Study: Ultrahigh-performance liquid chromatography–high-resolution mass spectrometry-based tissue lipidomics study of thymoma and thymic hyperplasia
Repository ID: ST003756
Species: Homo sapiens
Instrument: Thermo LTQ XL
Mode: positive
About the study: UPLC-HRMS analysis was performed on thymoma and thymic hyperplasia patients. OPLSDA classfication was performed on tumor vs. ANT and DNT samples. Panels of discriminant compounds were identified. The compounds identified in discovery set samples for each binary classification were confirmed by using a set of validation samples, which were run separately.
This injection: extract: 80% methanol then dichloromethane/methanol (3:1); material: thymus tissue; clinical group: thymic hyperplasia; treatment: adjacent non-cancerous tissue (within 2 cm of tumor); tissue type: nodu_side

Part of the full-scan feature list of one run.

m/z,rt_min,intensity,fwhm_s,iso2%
121.122,9.19,1.3e5,45,-
809.653,9.26,5.9e5,12,7
102.127,9.26,1.9e5,14,-
786.572,9.37,1.4e5,7,-
813.617,9.39,4.3e5,15,4
786.531,9.48,9.9e4,14,-
840.572,9.50,2.0e5,25,-
787.644,9.50,1.1e5,9,-
786.602,9.51,4.8e7,19,14
787.567,9.51,1.8e5,13,5
786.675,9.60,1.0e5,15,-
121.122,9.66,1.3e5,29,-
718.538,9.68,1.3e6,16,6
748.585,9.68,4.8e5,18,-
564.545,9.68,2.3e5,39,-
768.555,9.72,5.6e6,15,11
794.566,9.77,1.7e5,15,-
590.561,9.82,1.6e5,42,7
102.127,9.85,2.1e5,4,-
796.619,9.85,1.9e5,15,9
121.122,9.85,1.3e5,4,-
635.619,9.87,2.0e5,20,6
733.622,9.90,8.8e5,19,7
776.616,9.90,1.4e5,15,-
102.127,9.91,2.4e5,8,-
609.603,9.93,1.9e5,28,-
102.127,9.98,2.3e5,25,-
836.615,10.11,2.3e5,15,4
684.203,10.18,1.4e6,16,50
748.585,10.18,6.9e5,17,5
812.617,10.20,4.5e6,16,13
745.620,10.21,4.5e5,15,7
744.555,10.23,4.1e6,17,11
790.560,10.23,3.5e6,27,11
121.122,10.24,1.2e5,12,-
774.601,10.32,1.1e6,18,8
797.651,10.34,1.0e5,15,11
102.127,10.40,2.1e5,9,-
720.591,10.45,1.8e6,20,9
102.127,10.54,2.2e5,6,-
746.606,10.56,2.7e6,23,11
121.122,10.56,1.2e5,12,-
102.127,10.57,2.4e5,5,-
121.122,10.66,1.2e5,23,-
796.621,10.67,7.1e5,18,8
102.127,10.69,2.4e5,5,-
784.585,10.69,2.2e5,15,-
773.624,10.72,1.7e5,19,-
596.597,10.76,4.2e5,16,4
794.568,10.81,1.1e5,14,6
102.127,10.86,2.6e5,6,-
177.033,10.90,1.0e5,82,-
770.570,10.92,5.7e5,17,7
800.615,10.92,1.7e5,16,6
102.127,10.93,2.8e5,12,-
838.632,11.04,6.6e5,19,10
121.122,11.11,1.2e5,11,-
102.127,11.13,3.0e5,12,-
121.122,11.15,1.1e5,4,-
102.127,11.18,2.9e5,6,-
121.122,11.24,1.1e5,4,-
772.622,11.25,7.5e5,20,7
638.571,11.25,5.2e5,18,6
760.585,11.25,2.2e5,17,4
610.540,11.27,6.0e5,17,4
102.127,11.34,2.9e5,15,-
121.122,11.36,1.1e5,8,-
636.556,11.43,6.4e5,17,-
664.587,11.43,5.0e5,17,5
102.127,11.48,2.7e5,8,-
786.656,11.52,3.7e5,19,-
102.127,11.62,2.4e5,11,-
121.122,11.64,1.1e5,19,-
762.602,11.66,4.4e6,19,11
102.127,11.72,2.0e5,7,-
121.122,11.75,1.2e5,12,-
759.639,11.77,4.3e6,20,11
796.583,11.80,2.5e5,16,8
791.623,11.83,1.8e5,18,-
788.617,11.90,1.2e7,22,13
811.668,11.90,6.0e6,23,14
102.127,11.99,1.9e5,11,-
121.122,11.99,1.2e5,14,-
785.655,12.01,2.5e6,21,11
121.122,12.01,1.3e5,8,-
102.127,12.09,2.3e5,9,-
814.632,12.14,6.0e5,27,-
121.122,12.16,1.1e5,8,-
102.127,12.19,2.8e5,6,-
177.033,12.26,1.0e5,58,-
121.122,12.32,1.1e5,14,-
102.127,12.37,3.2e5,13,-
118.086,12.46,1.0e5,7,-
102.127,12.50,3.2e5,7,-
102.127,12.52,3.1e5,4,-
102.127,12.55,3.1e5,10,-
177.033,12.55,1.0e5,9,-
121.122,12.57,1.0e5,8,-
102.127,12.69,2.9e5,6,-
121.122,12.69,1.3e5,12,-
177.033,12.73,1.0e5,9,-
746.570,12.75,2.4e6,19,10
592.576,12.76,4.2e5,21,5
637.635,12.78,5.4e5,23,6
102.127,12.89,3.0e5,12,-
102.127,12.92,2.9e5,4,-
121.122,12.94,1.2e5,11,-
102.127,12.98,3.2e5,5,-
177.033,12.99,1.0e5,17,-
177.033,13.08,1.1e5,8,-
102.127,13.16,3.3e5,9,-
121.122,13.16,1.1e5,24,-
800.671,13.18,1.8e5,19,-
102.127,13.21,3.3e5,7,-
813.684,13.29,1.8e5,21,7
102.127,13.32,3.3e5,10,-
758.222,13.43,8.0e5,21,59
773.653,13.47,3.9e5,24,-
121.122,13.49,1.1e5,16,-
102.127,13.58,3.3e5,13,-
177.033,13.63,1.0e5,12,-
799.669,13.76,7.9e5,21,9
748.622,13.78,3.7e5,19,6
121.122,13.82,1.3e5,14,-
102.127,13.85,3.3e5,8,-
662.570,13.89,9.9e4,11,7
774.637,13.92,2.4e5,15,6
640.586,13.96,2.8e5,12,4
612.555,13.96,2.8e5,12,4
102.127,13.97,3.2e5,5,-
638.571,14.03,3.4e5,11,-
102.127,14.03,3.2e5,12,-
666.603,14.03,2.6e5,11,6
624.628,14.05,2.5e5,11,4
429.404,14.05,1.1e5,124,-
102.127,14.12,3.5e5,11,-
436.341,14.12,1.0e5,83,-
578.586,14.15,2.7e5,7,4
813.649,14.25,1.5e5,8,15
813.685,14.28,2.5e7,9,15
790.632,14.31,2.9e5,7,8
816.644,14.36,2.1e5,8,10
787.670,14.38,1.6e7,9,14
839.698,14.39,6.8e5,7,7
646.612,14.39,2.1e5,8,-
102.127,14.41,2.0e5,5,-
620.596,14.46,2.1e5,7,-
606.616,14.46,1.1e5,7,7
240.268,14.47,1.2e5,13,-
504.512,14.49,4.3e5,14,3
635.643,14.50,1.2e5,16,5
530.528,14.52,2.3e5,17,4
648.628,14.55,2.3e5,13,5
810.680,14.55,1.4e5,5,7
708.613,14.57,7.1e5,6,6
680.582,14.57,5.0e5,6,4
777.780,14.57,3.2e5,8,8
620.607,14.59,1.9e5,7,-
774.600,14.59,1.8e5,7,7
665.665,14.59,1.7e5,8,5
803.795,14.59,1.2e5,12,10
639.649,14.59,1.0e5,6,5
594.591,14.59,1.0e5,6,-
734.628,14.60,1.8e5,6,6
706.596,14.60,1.1e5,6,-
784.665,14.62,1.5e5,7,7
815.699,14.63,1.6e6,9,9
609.628,14.67,1.6e5,18,5
102.127,14.68,3.4e5,26,-
832.240,14.70,8.1e5,6,64
789.684,14.70,6.8e5,7,6
827.699,14.70,3.1e5,12,8
532.544,14.70,2.6e5,13,3
121.122,14.72,3.2e5,38,-
846.620,14.73,2.7e5,11,8
801.685,14.77,5.5e6,9,13
878.698,14.77,2.1e5,7,8
634.612,14.82,1.1e5,6,5
614.570,14.83,2.1e5,7,5
642.601,14.85,1.7e5,7,5
237.091,14.88,1.9e5,397,-
640.586,14.88,1.2e5,6,-
632.633,14.91,2.6e5,6,5
102.127,14.95,3.8e5,11,-
177.033,14.95,1.3e5,64,-
606.617,14.97,4.8e5,6,4
651.675,14.97,1.4e5,6,6
930.774,14.97,1.4e5,9,-
118.086,14.97,1.1e5,81,-
932.789,14.97,1.1e5,10,19
841.715,15.02,9.4e5,7,9
693.686,15.02,1.5e5,5,5
648.628,15.03,6.5e5,12,4
815.701,15.08,1.8e7,8,15
837.678,15.08,1.2e5,8,9
885.661,15.08,1.1e5,9,10
622.612,15.10,2.6e5,7,5
682.597,15.11,3.6e5,7,10
506.528,15.11,1.3e5,6,-
710.628,15.13,2.7e5,6,7
708.612,15.13,1.2e5,9,-
121.122,15.14,3.7e5,21,-
736.643,15.14,1.2e5,8,7
805.813,15.16,5.3e5,8,9
532.544,15.17,1.0e6,10,4
637.660,15.17,4.3e5,10,5
121.122,15.17,3.5e5,5,-
268.300,15.17,2.6e5,10,-
549.570,15.17,2.0e5,9,4
802.631,15.19,1.3e5,6,8
906.257,15.21,1.2e5,6,53
812.696,15.22,1.4e5,6,-
102.127,15.26,4.1e5,14,-
817.714,15.29,5.5e5,7,6
904.758,15.34,1.0e5,11,-
829.715,15.36,4.7e5,8,7
932.790,15.36,2.4e5,11,-
934.804,15.36,1.2e5,10,12
102.127,15.37,4.0e5,10,-
636.627,15.37,1.0e5,6,6
121.122,15.39,3.8e5,11,-
888.764,15.39,2.3e5,11,-
916.795,15.41,2.9e5,11,-
942.810,15.41,2.2e5,11,-
642.602,15.41,2.0e5,8,5
914.780,15.44,3.3e5,13,-
118.086,15.46,1.2e5,18,-
102.127,15.49,4.1e5,8,-
121.122,15.49,3.9e5,7,-
132.101,15.49,1.2e5,155,-
846.292,15.51,2.4e5,7,48
634.648,15.51,2.0e5,6,5
177.033,15.51,1.3e5,68,-
738.659,15.54,1.4e5,7,6
710.627,15.54,1.1e5,8,4
764.674,15.54,1.0e5,6,7
650.643,15.61,3.9e5,6,5
843.730,15.61,2.3e5,6,8
102.127,15.62,4.2e5,8,-
560.575,15.66,1.7e5,7,4
174.160,15.67,1.0e5,47,-
121.122,15.72,3.9e5,4,-
918.810,15.74,3.2e5,11,9
890.779,15.74,2.5e5,10,-
944.825,15.74,1.6e5,11,14
121.122,15.76,4.4e5,4,-
888.764,15.76,1.5e5,13,-
916.796,15.77,3.7e5,13,-
942.810,15.77,1.1e5,13,-
102.127,15.84,4.4e5,4,-
920.310,15.86,2.9e5,7,63
892.738,15.86,1.4e5,6,-
920.768,15.86,9.9e4,6,16
102.127,15.88,4.4e5,15,-
121.122,15.88,4.3e5,6,-
102.127,15.93,4.5e5,4,-
102.127,15.96,4.6e5,5,-
764.675,15.96,2.8e5,8,3
792.706,15.96,2.6e5,7,8
121.122,16.01,4.1e5,3,-
816.706,16.01,3.6e5,7,2
844.737,16.01,2.8e5,7,8
818.721,16.01,1.7e5,10,8
103.111,16.01,1.0e5,95,-
790.691,16.03,2.0e5,11,-
102.127,16.04,4.5e5,6,-
842.723,16.10,4.0e5,6,-
868.739,16.13,6.0e5,9,-
894.755,16.14,2.2e6,7,-
922.785,16.14,1.2e6,7,16
783.769,16.14,2.0e5,9,9
944.768,16.16,2.4e5,6,-
809.784,16.16,1.8e5,9,10
994.328,16.16,1.4e5,8,78
118.086,16.16,1.2e5,8,-
121.122,16.18,5.1e5,11,-
102.127,16.21,4.8e5,15,-
118.086,16.28,1.2e5,6,-
948.799,16.29,1.7e5,6,14
946.784,16.29,1.2e5,7,-
102.127,16.31,4.6e5,4,-
766.692,16.31,3.3e5,9,17
792.708,16.33,7.6e5,9,-
820.737,16.33,5.5e5,6,6
818.724,16.34,1.1e6,9,-
844.740,16.38,2.6e6,8,-
873.772,16.38,6.4e5,6,3
118.086,16.38,1.1e5,10,-
830.843,16.39,1.4e5,8,13
785.786,16.41,6.7e5,8,10
121.122,16.41,5.7e5,4,-
896.771,16.42,8.2e6,7,-
924.800,16.42,2.3e6,8,18
102.757,16.42,1.3e5,8,-
870.755,16.44,6.6e6,7,24
811.801,16.46,5.6e5,10,11
946.784,16.46,5.3e5,7,-
132.101,16.46,1.3e5,35,-
856.858,16.46,1.0e5,12,13
920.770,16.47,1.3e6,6,-
121.122,16.47,5.5e5,6,-
103.111,16.49,1.2e5,17,-
102.127,16.52,4.6e5,9,-
780.706,16.53,2.4e5,11,4
807.725,16.53,1.3e5,11,-
858.754,16.55,3.5e5,7,18
886.784,16.55,1.3e5,7,13
948.800,16.57,4.8e5,11,-
884.769,16.57,2.1e5,6,-
832.738,16.57,1.5e5,10,-
834.753,16.57,1.4e5,9,9
922.786,16.58,1.6e6,7,-
950.815,16.58,7.1e5,6,12
806.723,16.58,3.1e5,10,-
976.830,16.58,1.3e5,6,16
174.160,16.58,1.1e5,96,-
102.127,16.60,4.8e5,5,-
876.790,16.65,1.7e5,6,-
768.706,16.65,1.5e5,8,11
794.723,16.66,8.8e5,8,7
846.756,16.68,7.6e6,7,25
820.740,16.68,3.4e6,7,15
100.090,16.69,4.5e5,5,-
872.721,16.69,1.3e5,4,-
898.785,16.71,1.9e7,7,-
872.771,16.72,3.3e7,7,22
926.815,16.72,2.3e6,11,13
121.122,16.72,6.9e5,8,-
100.202,16.72,1.7e5,8,-
102.981,16.72,1.2e5,11,-
922.783,16.75,1.1e6,6,2
872.725,16.75,1.3e5,5,-
813.816,16.77,6.3e5,8,12
102.127,16.77,3.5e5,9,-
948.798,16.77,3.1e5,7,-
103.111,16.78,1.3e5,18,-
950.815,16.83,5.5e5,8,-
102.127,16.83,4.5e5,4,-
782.721,16.83,1.6e5,10,8
103.111,16.83,1.3e5,4,-
924.800,16.84,1.6e6,11,-
860.771,16.84,9.8e5,7,25
834.754,16.84,6.4e5,9,30
808.738,16.84,4.9e5,9,12
888.799,16.84,3.6e5,6,11
886.786,16.86,6.6e5,8,-
952.830,16.86,5.5e5,7,11
914.815,16.86,1.9e5,6,12
102.127,16.89,4.6e5,11,-
100.202,16.92,1.3e5,3,-
100.314,16.92,1.0e5,5,-
822.755,16.97,2.9e6,8,10
929.834,16.97,1.1e6,11,-
874.746,16.97,2.2e5,7,-
900.801,16.99,1.9e7,7,-
100.090,16.99,1.1e6,4,-
100.202,16.99,7.0e5,6,-
796.737,16.99,3.6e5,10,12
874.787,17.00,4.1e7,7,22
848.771,17.00,1.0e7,8,18
100.314,17.00,4.6e5,5,-
875.748,17.01,1.5e5,7,-
928.830,17.03,1.9e6,12,-
926.815,17.03,8.8e5,12,-
904.820,17.03,6.4e5,9,3
121.122,17.04,8.1e5,5,-
930.836,17.04,2.6e5,11,-
103.205,17.04,9.9e4,12,-
103.111,17.07,1.3e5,14,-
102.127,17.09,4.6e5,3,-
927.817,17.09,4.6e5,13,-
954.844,17.10,1.3e5,7,17
952.830,17.12,2.3e5,8,-
862.786,17.14,9.8e5,8,24
888.801,17.14,9.7e5,6,-
836.770,17.14,6.6e5,8,12
916.830,17.14,2.5e5,6,12
810.754,17.14,2.5e5,8,10
102.127,17.17,4.9e5,10,-
853.804,17.17,3.0e5,5,2
118.085,17.17,1.2e5,30,-
824.770,17.18,1.4e6,14,12
100.314,17.25,8.5e5,5,-
876.802,17.26,2.5e7,6,24
902.817,17.26,1.4e7,7,-
929.833,17.26,5.7e5,7,-
100.426,17.26,5.2e5,3,-
100.538,17.26,3.8e5,6,-
850.786,17.28,7.2e6,6,18
121.122,17.28,7.4e5,8,-
100.426,17.28,4.7e5,8,-
930.846,17.29,2.3e6,10,12
100.314,17.29,7.4e5,4,-
103.429,17.29,1.2e5,10,-
876.839,17.29,1.0e5,9,31
502.291,17.34,3.3e5,6,2
102.127,17.35,5.5e5,10,-
103.111,17.35,1.5e5,16,-
102.127,17.37,4.8e5,4,-
121.122,17.40,7.6e5,7,-
